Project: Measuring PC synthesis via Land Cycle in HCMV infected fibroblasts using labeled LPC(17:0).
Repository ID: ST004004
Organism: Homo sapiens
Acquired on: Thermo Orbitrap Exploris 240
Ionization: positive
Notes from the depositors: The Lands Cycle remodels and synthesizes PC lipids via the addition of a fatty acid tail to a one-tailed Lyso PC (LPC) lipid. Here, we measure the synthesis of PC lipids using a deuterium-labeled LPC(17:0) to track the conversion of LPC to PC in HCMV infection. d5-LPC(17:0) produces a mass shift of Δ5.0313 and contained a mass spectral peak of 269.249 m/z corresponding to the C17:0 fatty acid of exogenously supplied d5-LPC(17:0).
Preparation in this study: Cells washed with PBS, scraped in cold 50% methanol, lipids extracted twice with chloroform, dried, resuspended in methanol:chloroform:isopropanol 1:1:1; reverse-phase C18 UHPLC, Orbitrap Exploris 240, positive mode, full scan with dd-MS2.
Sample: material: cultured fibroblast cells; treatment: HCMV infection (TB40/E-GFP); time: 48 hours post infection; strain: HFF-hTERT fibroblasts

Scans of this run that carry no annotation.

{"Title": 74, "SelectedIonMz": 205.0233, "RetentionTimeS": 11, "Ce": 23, "productMz": [205.0230,166.9463,88.9783,51.0151,48.0208], "height": [1.000,0.135,0.204,0.088,0.083]}

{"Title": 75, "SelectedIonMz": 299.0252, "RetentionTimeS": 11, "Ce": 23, "productMz": [228.9670,225.1272,86.1064], "height": [0.904,1.000,0.708]}

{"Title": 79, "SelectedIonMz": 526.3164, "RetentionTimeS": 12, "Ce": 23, "productMz": [477.2316,449.2528,378.6911,251.8894,229.8599,228.9613,202.0890,177.2244,92.0171], "height": [0.538,0.518,0.445,0.456,0.523,0.868,1.000,0.509,0.521]}

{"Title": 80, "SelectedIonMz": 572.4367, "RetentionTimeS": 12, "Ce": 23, "productMz": [521.5420,480.6935,344.8466,312.7185,228.9599,219.1835,65.9769,65.0236], "height": [0.957,0.781,0.740,0.757,1.000,0.968,0.756,0.803]}

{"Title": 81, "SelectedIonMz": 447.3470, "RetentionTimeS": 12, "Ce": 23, "productMz": [434.6844,429.1458,228.9724,228.9595,172.8676,145.9711,95.8999], "height": [0.413,1.000,0.488,0.562,0.415,0.375,0.418]}

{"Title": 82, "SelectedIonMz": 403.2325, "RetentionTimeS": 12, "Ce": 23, "productMz": [300.8504,297.4930,237.1564,151.7824,134.8377,84.5846,64.7919], "height": [1.000,0.742,0.709,0.657,0.668,0.771,0.693]}

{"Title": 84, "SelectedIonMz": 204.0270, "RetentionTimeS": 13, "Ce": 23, "productMz": [204.0268,126.9977,65.0962], "height": [1.000,0.117,0.129]}

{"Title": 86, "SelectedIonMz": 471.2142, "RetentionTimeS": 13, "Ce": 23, "productMz": [471.2136,328.2724,130.9168,87.0571,83.0393], "height": [1.000,0.131,0.133,0.144,0.150]}

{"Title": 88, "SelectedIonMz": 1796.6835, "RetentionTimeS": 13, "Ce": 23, "productMz": [1564.1285,1540.4795,1391.5361,1221.6323,1168.0359,1144.6757,403.7800,368.4323], "height": [0.867,0.908,0.741,1.000,0.885,0.744,0.771,0.741]}

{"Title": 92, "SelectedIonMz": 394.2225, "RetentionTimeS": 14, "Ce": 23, "productMz": [382.1702,219.8209,202.0889,155.1136,94.9571,73.9768], "height": [0.533,0.553,1.000,0.587,0.734,0.532]}

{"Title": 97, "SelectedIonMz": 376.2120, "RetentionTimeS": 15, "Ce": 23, "productMz": [305.9384,202.0779,88.9784,50.0083], "height": [0.157,1.000,0.243,0.159]}

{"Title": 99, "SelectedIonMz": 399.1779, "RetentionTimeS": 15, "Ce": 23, "productMz": [399.1776,338.0354,202.0778,200.9163,155.1573,106.9425,56.9172], "height": [1.000,0.025,0.133,0.022,0.019,0.020,0.020]}

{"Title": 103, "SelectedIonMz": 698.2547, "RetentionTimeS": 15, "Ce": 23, "productMz": [571.4796,526.0939,356.8796,295.1033,228.9636,202.0779,101.0955,90.9732,82.9641,80.9479,78.9991,76.1112], "height": [0.208,0.201,0.208,0.250,0.433,1.000,0.182,0.176,0.281,0.243,0.183,0.192]}

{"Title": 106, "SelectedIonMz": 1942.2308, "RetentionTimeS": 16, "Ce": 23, "productMz": [565.5148,394.8117,313.6274,292.9312,243.9820,236.7152,228.9651,202.0777,197.5016,185.0630,178.1664,160.3475], "height": [0.172,0.173,0.168,0.161,0.203,0.164,0.213,1.000,0.167,0.167,0.191,0.159]}

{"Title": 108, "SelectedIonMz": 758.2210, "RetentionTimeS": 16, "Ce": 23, "productMz": [503.1075,462.4611,429.0885,415.0364,359.0287,355.0699,341.0183,340.3769,299.0616,295.1033,281.0509,255.2316,239.0954,228.9624,225.0438,221.0851,202.0783,167.0558,149.0451,94.0649,88.9780,80.9481], "height": [0.414,0.049,0.590,0.468,0.314,0.429,0.101,0.058,1.000,0.094,0.298,0.064,0.199,0.108,0.065,0.141,0.293,0.111,0.123,0.050,0.078,0.053]}

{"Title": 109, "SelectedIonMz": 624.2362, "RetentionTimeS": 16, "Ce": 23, "productMz": [307.2768,228.9688,202.0775,88.9780], "height": [0.159,0.338,1.000,0.166]}

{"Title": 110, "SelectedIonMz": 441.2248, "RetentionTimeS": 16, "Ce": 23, "productMz": [441.2243,345.8094,293.9178,244.7298,228.9635,202.0779,192.8197,132.0294,94.9970,89.0976], "height": [1.000,0.033,0.031,0.034,0.052,0.214,0.031,0.031,0.031,0.032]}

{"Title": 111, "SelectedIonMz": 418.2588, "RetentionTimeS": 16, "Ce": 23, "productMz": [363.0036,362.2575,353.8348,344.2549,253.0433,228.9692,202.0781,163.0072,154.0448,152.8299,103.9852], "height": [0.223,0.201,0.205,0.216,0.226,0.347,1.000,0.215,0.233,0.227,0.224]}

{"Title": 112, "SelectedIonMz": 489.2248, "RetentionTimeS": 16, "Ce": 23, "productMz": [489.2252,365.8104,278.0519,228.9644,88.9781,76.9885], "height": [1.000,0.056,0.048,0.056,0.053,0.046]}

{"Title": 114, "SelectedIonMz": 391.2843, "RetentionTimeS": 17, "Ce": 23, "productMz": [228.9656,227.4443,225.1785,175.2671,162.6270,105.4831,74.1906,68.3838,63.7403,59.4889,54.4974], "height": [1.000,0.676,0.573,0.640,0.618,0.673,0.603,0.580,0.615,0.504,0.524]}

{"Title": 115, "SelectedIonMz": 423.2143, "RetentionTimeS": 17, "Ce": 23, "productMz": [423.2137,403.6987,228.9659,155.3791,129.4957,108.8383,56.6125], "height": [1.000,0.060,0.126,0.053,0.071,0.057,0.059]}

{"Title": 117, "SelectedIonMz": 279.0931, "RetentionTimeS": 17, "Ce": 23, "productMz": [279.0930,90.9684,60.0594,51.9630], "height": [1.000,0.050,0.058,0.060]}

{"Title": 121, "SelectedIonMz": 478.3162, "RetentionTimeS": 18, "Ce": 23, "productMz": [381.6596,228.9629,174.0500,92.9413], "height": [0.841,1.000,0.952,0.904]}

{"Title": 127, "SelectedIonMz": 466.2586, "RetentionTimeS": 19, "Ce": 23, "productMz": [328.3655,280.9977,218.1372,212.9065,202.0656,162.8549,151.1666,146.8083,122.8499,95.0124], "height": [0.509,0.521,0.507,0.528,1.000,0.445,0.572,0.488,0.499,0.464]}

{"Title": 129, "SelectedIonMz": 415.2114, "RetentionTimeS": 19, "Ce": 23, "productMz": [261.1559,257.2735,240.8038,234.7479,213.0509,202.0657,96.9790,68.9058,50.9516], "height": [0.505,0.428,0.443,0.440,0.373,1.000,0.383,0.530,0.400]}

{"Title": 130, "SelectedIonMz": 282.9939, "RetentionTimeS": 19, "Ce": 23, "productMz": [228.9711,202.0656,89.0889,57.0539,51.0697,50.0332], "height": [0.649,1.000,0.465,0.557,0.470,0.408]}

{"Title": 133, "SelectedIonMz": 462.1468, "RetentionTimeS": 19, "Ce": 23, "productMz": [431.3751,427.7354,138.0982,133.0748,65.0502], "height": [0.904,0.942,0.876,0.940,1.000]}

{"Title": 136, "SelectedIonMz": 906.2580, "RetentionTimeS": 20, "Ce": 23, "productMz": [564.6191,460.4379,367.9975,201.7641,123.1560,104.8845], "height": [0.951,1.000,0.924,0.912,0.869,0.991]}

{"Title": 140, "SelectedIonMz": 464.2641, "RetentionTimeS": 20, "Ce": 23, "productMz": [437.9250,267.1361,228.9614,123.0750,112.0558,86.1121], "height": [0.609,0.628,1.000,0.695,0.570,0.572]}

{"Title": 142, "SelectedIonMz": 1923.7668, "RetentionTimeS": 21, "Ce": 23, "productMz": [1754.4260,1746.0493,1200.3063,950.5941,922.2496,581.4424,528.5556,446.0752,380.8112], "height": [1.000,0.821,0.705,0.698,0.779,0.697,0.720,0.786,0.789]}

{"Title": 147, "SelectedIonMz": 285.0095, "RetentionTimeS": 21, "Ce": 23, "productMz": [228.9624,203.2915,154.4613,82.8529,77.7532,69.8550], "height": [1.000,0.640,0.602,0.783,0.691,0.556]}

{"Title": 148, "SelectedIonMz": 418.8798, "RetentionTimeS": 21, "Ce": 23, "productMz": [248.8306,236.0614,156.0713,118.9004,73.0468], "height": [0.896,0.808,1.000,0.821,0.932]}

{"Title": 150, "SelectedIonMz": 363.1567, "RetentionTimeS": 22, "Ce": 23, "productMz": [363.1570,322.0331,290.8836,237.1640,226.0896,208.1795,153.8259,84.9349,84.0880], "height": [1.000,0.145,0.164,0.137,0.127,0.140,0.149,0.138,0.127]}

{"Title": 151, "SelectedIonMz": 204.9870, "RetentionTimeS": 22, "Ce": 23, "productMz": [204.9868,173.8115,88.9782,57.9426], "height": [1.000,0.120,0.246,0.131]}

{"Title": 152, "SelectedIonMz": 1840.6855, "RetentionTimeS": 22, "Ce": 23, "productMz": [1763.7548,1537.2135,1330.0776,939.0369,937.7727,729.6707,656.4125,574.3853], "height": [0.832,0.786,0.861,0.693,0.791,1.000,0.790,0.778]}

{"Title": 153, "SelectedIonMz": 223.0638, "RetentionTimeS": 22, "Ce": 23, "productMz": [223.0636,203.0711,124.1417], "height": [1.000,0.206,0.177]}

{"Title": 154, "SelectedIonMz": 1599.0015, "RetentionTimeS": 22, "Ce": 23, "productMz": [1052.6854,1027.8329,222.7497,219.2524,218.6433,202.1257,156.0499], "height": [0.854,0.898,1.000,0.844,0.829,0.916,0.811]}

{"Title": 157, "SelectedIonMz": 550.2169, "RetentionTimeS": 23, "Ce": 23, "productMz": [529.9597,437.4140,228.9641,224.8754,211.0251,202.0656,140.0198,90.0611,62.9887], "height": [0.455,0.499,0.542,0.505,0.464,1.000,0.501,0.445,0.448]}

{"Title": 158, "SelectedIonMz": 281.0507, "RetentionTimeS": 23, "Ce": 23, "productMz": [281.0513,228.9661,61.9652,57.0355], "height": [1.000,0.510,0.278,0.254]}

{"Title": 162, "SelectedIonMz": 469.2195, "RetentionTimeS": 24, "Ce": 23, "productMz": [469.2204,287.0699,228.9641,163.8666,94.0847], "height": [1.000,0.273,0.390,0.273,0.263]}

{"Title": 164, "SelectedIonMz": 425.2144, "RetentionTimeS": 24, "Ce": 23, "productMz": [425.2167,295.1343,228.9679,92.9697,92.8863,84.9072,73.9858], "height": [1.000,0.217,0.451,0.197,0.204,0.200,0.226]}

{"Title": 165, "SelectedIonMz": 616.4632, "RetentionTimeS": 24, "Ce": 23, "productMz": [375.3635,228.9704,228.9548,204.2365,177.2007,146.9382,135.1275], "height": [0.142,1.000,0.216,0.166,0.162,0.150,0.146]}

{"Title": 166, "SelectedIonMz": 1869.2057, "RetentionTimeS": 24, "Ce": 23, "productMz": [1567.2881,1430.1226,1003.4244,588.9628,337.0725,286.5939,196.4442,191.1903,183.7001], "height": [0.930,0.999,1.000,0.842,0.789,0.821,0.925,0.882,0.968]}

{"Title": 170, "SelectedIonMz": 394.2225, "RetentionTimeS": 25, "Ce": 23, "productMz": [228.9646,203.9112,86.9251,75.9613], "height": [1.000,0.945,0.762,0.780]}

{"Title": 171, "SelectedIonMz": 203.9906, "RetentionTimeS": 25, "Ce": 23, "productMz": [203.9910,200.0611,171.9459,117.9469], "height": [1.000,0.203,0.168,0.190]}

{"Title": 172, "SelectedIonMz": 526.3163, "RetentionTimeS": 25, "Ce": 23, "productMz": [492.1825,447.1724,333.7060,228.9636,203.0341,69.0090], "height": [0.749,0.795,0.776,1.000,0.682,0.867]}

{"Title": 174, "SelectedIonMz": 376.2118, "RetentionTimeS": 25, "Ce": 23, "productMz": [326.9417,303.6039,175.7339,155.1189,140.5197,109.7209,109.4739,107.0508,101.2591,69.5684,61.8218], "height": [1.000,0.810,0.748,0.837,0.953,0.823,0.854,0.814,0.838,0.856,0.872]}

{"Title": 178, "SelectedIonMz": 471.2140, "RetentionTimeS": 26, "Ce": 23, "productMz": [471.2145,233.8348,231.9337,207.1663,128.1276,88.9782,57.0065], "height": [1.000,0.146,0.134,0.141,0.131,0.136,0.144]}

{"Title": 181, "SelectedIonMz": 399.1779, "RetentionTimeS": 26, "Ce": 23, "productMz": [399.1776,292.8560,286.1549,228.9644,186.8980,159.1044,88.9783], "height": [1.000,0.022,0.018,0.041,0.019,0.021,0.027]}

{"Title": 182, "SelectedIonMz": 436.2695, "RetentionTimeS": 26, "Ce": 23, "productMz": [428.5847,342.6041,285.4962,251.4383,228.9659,202.0658,150.5548,127.2092,75.3079,70.9328,56.8762], "height": [0.612,0.522,0.469,0.488,0.646,1.000,0.467,0.499,0.567,0.480,0.434]}

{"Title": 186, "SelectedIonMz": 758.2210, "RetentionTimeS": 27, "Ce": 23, "productMz": [758.2224,609.0623,503.1071,429.0887,415.0368,359.0291,355.0699,341.0182,299.0615,295.1044,281.0507,239.0951,233.2582,228.9696,225.0436,221.0846,185.7750,167.0557,149.0454,90.1149,80.9481], "height": [0.087,0.051,0.553,0.644,0.481,0.368,0.418,0.121,1.000,0.054,0.421,0.205,0.049,0.073,0.151,0.225,0.052,0.069,0.071,0.047,0.067]}

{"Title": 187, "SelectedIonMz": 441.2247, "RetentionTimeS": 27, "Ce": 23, "productMz": [441.2247,402.3267,397.8824,389.2747,344.9738,259.8900,228.9695,185.0935,109.9651], "height": [1.000,0.036,0.035,0.033,0.031,0.031,0.059,0.033,0.036]}

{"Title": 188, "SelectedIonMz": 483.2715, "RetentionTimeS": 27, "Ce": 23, "productMz": [333.3926,228.9608,187.8568,130.0946,117.1277], "height": [0.511,1.000,0.513,0.410,0.446]}

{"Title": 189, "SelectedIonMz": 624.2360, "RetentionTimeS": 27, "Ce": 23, "productMz": [485.2771,388.2199,263.1888,228.9709,198.0843,131.9892], "height": [0.827,0.666,0.641,1.000,0.658,0.625]}

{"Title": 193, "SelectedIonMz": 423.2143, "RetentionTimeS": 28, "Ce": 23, "productMz": [423.2144,381.8023,366.9596,363.7906,282.2865,228.9674,178.0960,163.1106,152.0398,103.9645,98.9545,77.0869,63.8844], "height": [1.000,0.203,0.088,0.713,0.102,0.204,0.085,0.078,0.075,0.101,0.092,0.096,0.080]}

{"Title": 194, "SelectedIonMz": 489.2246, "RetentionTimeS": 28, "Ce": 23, "productMz": [489.2247,424.1671,257.9689,228.9697,205.9037,90.8653,88.9784,82.0113,72.9343,64.0431], "height": [1.000,0.063,0.064,0.115,0.069,0.064,0.072,0.058,0.059,0.070]}

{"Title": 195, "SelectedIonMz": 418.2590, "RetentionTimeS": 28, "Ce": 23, "productMz": [402.7614,274.8491,228.9708,228.9585,218.7465,183.0956,182.9576,61.9329], "height": [0.507,0.521,1.000,0.843,0.474,0.514,0.469,0.484]}

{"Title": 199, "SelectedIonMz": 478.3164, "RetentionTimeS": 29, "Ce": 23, "productMz": [262.5308,111.9781,76.6894], "height": [0.728,1.000,0.659]}

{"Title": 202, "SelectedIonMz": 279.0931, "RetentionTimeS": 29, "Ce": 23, "productMz": [279.0929,220.9437,202.0890,112.0449,95.9436], "height": [1.000,0.062,0.115,0.065,0.066]}

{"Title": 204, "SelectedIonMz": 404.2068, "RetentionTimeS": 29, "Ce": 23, "productMz": [402.0566,201.8185,190.0418,106.0792,99.0712], "height": [0.930,1.000,0.916,1.000,0.911]}

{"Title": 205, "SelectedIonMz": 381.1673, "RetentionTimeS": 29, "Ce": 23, "productMz": [381.1669,302.7422,228.9675,212.2011,207.0381,173.1351,151.0186,117.9303,74.0080,63.9577,55.0856], "height": [1.000,0.054,0.122,0.059,0.061,0.059,0.053,0.058,0.048,0.052,0.053]}

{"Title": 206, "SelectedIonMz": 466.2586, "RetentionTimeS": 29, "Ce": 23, "productMz": [331.1684,228.9635,109.0888,78.9053], "height": [0.783,1.000,0.785,0.828]}

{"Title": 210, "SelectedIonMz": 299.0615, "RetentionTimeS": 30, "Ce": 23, "productMz": [299.0625,228.9681,225.1275,205.8880,203.0818,202.0777,186.2095,90.9549], "height": [0.260,0.329,0.328,0.186,0.196,1.000,0.193,0.167]}
